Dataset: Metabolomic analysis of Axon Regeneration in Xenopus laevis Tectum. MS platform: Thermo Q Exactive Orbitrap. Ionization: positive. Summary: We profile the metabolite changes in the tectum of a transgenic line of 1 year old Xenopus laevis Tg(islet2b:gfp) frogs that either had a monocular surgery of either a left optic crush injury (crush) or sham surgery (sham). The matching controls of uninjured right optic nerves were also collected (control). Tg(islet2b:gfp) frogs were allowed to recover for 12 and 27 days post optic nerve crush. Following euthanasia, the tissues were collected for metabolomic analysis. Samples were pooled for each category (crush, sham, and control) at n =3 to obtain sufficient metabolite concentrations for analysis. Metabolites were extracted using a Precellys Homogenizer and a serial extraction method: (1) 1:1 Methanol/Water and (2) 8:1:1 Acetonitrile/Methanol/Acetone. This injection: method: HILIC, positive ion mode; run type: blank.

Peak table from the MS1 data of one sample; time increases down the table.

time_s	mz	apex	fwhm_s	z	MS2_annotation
804	298.309	4.8e5	4	1	C19H40NO+
804	279.092	4.1e5	4	1
804	352.181	4.0e5	4	1
807	104.107	2.6e6	2	1
808	104.107	6.1e6	5	1
808	102.091	1.1e6	5	1
811	104.107	2.2e6	4	1
811	74.097	9.7e5	2	-
811	285.333	9.3e5	3	1
811	298.309	7.6e5	3	1
811	352.181	7.2e5	3	1
811	279.092	6.7e5	3	1
811	332.329	5.5e5	3	1
811	273.166	5.3e5	3	1
811	282.314	5.2e5	3	1
811	256.299	4.6e5	3	1
811	304.298	4.6e5	3	1
811	105.042	4.6e5	3	1
817	352.181	4.0e5	9	1
818	104.107	2.5e6	3	1
818	74.097	1.7e6	5	1
819	104.107	6.6e6	2	1
819	86.097	1.1e6	2	1
819	102.091	1.0e6	2	1
822	298.309	6.0e5	8	1
825	104.107	5.1e6	5	-
825	74.097	2.4e6	3	-
825	86.097	8.4e5	3	-
827	104.107	3.6e6	3	1
827	284.330	3.2e6	6	1	C19H42N+
827	298.309	5.7e5	5	1
829	74.097	3.4e6	4	1
829	102.091	1.1e6	6	1
829	113.107	4.2e5	3	1
835	74.097	5.4e5	4	-
836	104.107	3.4e6	5	1
836	74.097	1.9e6	7	1
836	86.097	5.3e5	4	1
836	105.042	4.9e5	4	-
837	284.330	4.4e6	6	1
